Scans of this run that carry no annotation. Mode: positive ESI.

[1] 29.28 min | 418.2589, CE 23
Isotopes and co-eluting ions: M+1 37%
77.914 76
119.096 81
208.058 97
219.904 87
267.761 80
350.894 100
365.700 89
367.721 77

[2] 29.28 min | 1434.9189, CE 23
194.976 59
202.089 100
384.976 51
504.053 58
697.042 55
702.972 54
743.612 58
1109.192 60
1299.892 57

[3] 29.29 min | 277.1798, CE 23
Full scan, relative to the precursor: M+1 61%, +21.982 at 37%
195.835 8
203.086 37
240.148 6
277.180 100

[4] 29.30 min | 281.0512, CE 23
87.921 47
122.047 48
203.071 47
281.052 100

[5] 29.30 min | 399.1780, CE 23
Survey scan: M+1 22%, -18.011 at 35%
149.150 2
301.669 2
363.691 3
399.178 100

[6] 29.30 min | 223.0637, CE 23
50.917 9
97.916 10
223.064 100

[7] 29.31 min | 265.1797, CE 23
64.991 18
265.180 100

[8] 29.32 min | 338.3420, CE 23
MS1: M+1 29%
88.978 36
90.927 30
148.848 30
188.872 29
241.256 28
306.131 32
328.240 39
338.342 100

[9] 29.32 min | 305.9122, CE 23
53.146 82
57.325 73
64.191 88
75.051 73
78.831 87
81.556 100
88.000 79
122.760 92
174.667 76
299.042 82

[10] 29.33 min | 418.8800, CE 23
88.978 100
89.046 85
301.045 69
400.057 70

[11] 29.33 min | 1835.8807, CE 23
156.258 86
169.023 92
222.273 81
290.252 81
333.944 81
509.145 86
534.911 94
758.129 90
1562.813 100

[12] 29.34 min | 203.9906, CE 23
88.056 16
203.991 100

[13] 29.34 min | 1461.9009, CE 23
207.033 68
261.943 79
619.179 85
754.313 80
1213.370 100
1279.815 97
1385.250 93

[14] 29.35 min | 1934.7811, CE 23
196.274 83
265.510 81
279.920 93
410.150 77
411.534 100
724.103 86
1468.554 92

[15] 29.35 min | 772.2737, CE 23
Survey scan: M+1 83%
144.059 52
221.085 57
239.095 51
273.062 43
339.159 51
369.121 100
509.556 54
593.196 47
600.487 44
654.518 47
708.507 48
756.417 50

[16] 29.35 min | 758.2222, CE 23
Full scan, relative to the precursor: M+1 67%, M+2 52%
80.948 5
84.897 4
149.045 13
167.056 12
221.084 19
225.043 9
239.095 23
281.051 30
295.103 7
299.062 100
339.093 4
341.019 7
355.070 39
359.028 40
369.122 5
400.985 4
415.036 43
429.089 67
475.002 5
503.108 58
563.078 5
758.225 6

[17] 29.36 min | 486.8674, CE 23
56.618 83
56.628 88
79.204 80
79.771 84
121.988 85
131.445 100
131.580 80
135.062 88
200.454 95
205.520 89

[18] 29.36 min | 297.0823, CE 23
172.052 84
174.171 82
192.793 100

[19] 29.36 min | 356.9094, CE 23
142.095 54
174.100 60
250.954 55
287.008 100
309.670 52

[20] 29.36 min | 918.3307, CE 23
184.744 86
198.292 90
256.160 100
384.513 100
500.247 93

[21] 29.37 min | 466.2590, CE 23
63.066 100
69.760 94
69.763 85
74.934 82
96.893 98
111.504 75
161.445 81
163.359 77
237.491 89
315.604 82

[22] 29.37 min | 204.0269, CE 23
65.041 11
68.090 11
87.982 12
174.819 11
196.820 11
202.066 22
204.027 100

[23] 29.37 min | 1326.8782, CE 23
188.846 71
302.042 82
398.391 72
460.291 100
683.098 85
807.406 91
1023.256 86

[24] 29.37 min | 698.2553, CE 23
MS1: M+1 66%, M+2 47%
88.984 26
102.867 24
138.048 26
221.085 62
239.096 43
271.005 27
286.266 27
295.103 61
369.122 100
412.845 23
422.985 27

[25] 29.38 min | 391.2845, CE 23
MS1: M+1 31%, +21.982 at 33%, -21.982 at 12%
51.235 86
64.567 84
67.801 100
76.375 87
92.982 96
122.575 82
181.535 81
298.521 86
325.424 83
359.869 87

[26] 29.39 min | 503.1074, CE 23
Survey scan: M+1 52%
70.034 17
95.111 19
149.044 21
167.056 20
183.232 15
281.052 25
283.245 17
299.061 100
345.031 16
415.037 64
463.823 19

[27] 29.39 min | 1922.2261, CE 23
150.499 73
152.254 73
164.833 72
174.888 69
250.453 72
263.606 83
361.876 80
653.109 79
863.756 91
1016.230 71
1042.366 89
1228.472 78
1322.982 100
1383.425 93
1497.114 77
1717.441 97

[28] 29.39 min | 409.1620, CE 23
50.660 24
56.951 19
64.350 24
72.485 23
79.743 23
82.348 22
156.909 23
207.715 25
409.162 100

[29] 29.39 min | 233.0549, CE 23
103.060 15
107.009 14
120.033 15
189.024 13
227.842 13
233.054 100

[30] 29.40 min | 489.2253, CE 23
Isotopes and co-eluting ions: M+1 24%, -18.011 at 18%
111.841 7
148.127 8
159.005 7
163.137 8
181.123 7
184.871 8
380.253 9
489.225 100

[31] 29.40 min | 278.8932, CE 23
65.999 86
80.948 100
115.005 85
115.052 91

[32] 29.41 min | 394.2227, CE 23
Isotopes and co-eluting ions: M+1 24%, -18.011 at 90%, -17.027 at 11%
55.075 90
155.069 86
198.247 94
202.178 98
207.006 92
367.984 100

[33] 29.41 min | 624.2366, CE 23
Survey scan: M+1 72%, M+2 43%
88.978 75
239.095 100
242.070 68
295.103 77
341.780 69
414.393 79
454.794 75
591.038 80

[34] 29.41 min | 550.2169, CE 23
73.973 93
188.118 80
190.106 83
223.893 74
251.872 98
265.152 100

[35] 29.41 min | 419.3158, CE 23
71.088 92
85.899 93
96.050 87
133.126 84
151.072 86
220.934 88
333.042 100

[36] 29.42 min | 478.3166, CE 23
55.433 54
58.469 54
72.791 58
75.303 53
77.542 60
84.937 59
103.484 58
140.429 60
192.391 76
202.066 100

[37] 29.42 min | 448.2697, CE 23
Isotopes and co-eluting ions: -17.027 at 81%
76.065 62
80.067 63
110.103 65
202.066 100
240.287 57
352.754 69

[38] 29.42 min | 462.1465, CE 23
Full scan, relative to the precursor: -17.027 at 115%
51.890 86
95.674 80
113.967 90
121.667 85
157.132 72
162.521 77
297.285 100

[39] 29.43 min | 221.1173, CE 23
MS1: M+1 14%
90.977 26
133.853 6
221.117 100

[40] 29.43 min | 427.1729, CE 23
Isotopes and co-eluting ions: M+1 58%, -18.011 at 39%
61.047 15
88.978 14
91.910 16
103.909 15
148.927 15
194.912 17
213.097 14
345.324 17
427.172 100

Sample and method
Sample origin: Homo sapiens
Acquired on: Thermo Orbitrap Exploris 240
Treatment: mock infection
Strain: HFF-hTERT fibroblasts
Material: cultured fibroblast cells
Time: 48 hours post infection
This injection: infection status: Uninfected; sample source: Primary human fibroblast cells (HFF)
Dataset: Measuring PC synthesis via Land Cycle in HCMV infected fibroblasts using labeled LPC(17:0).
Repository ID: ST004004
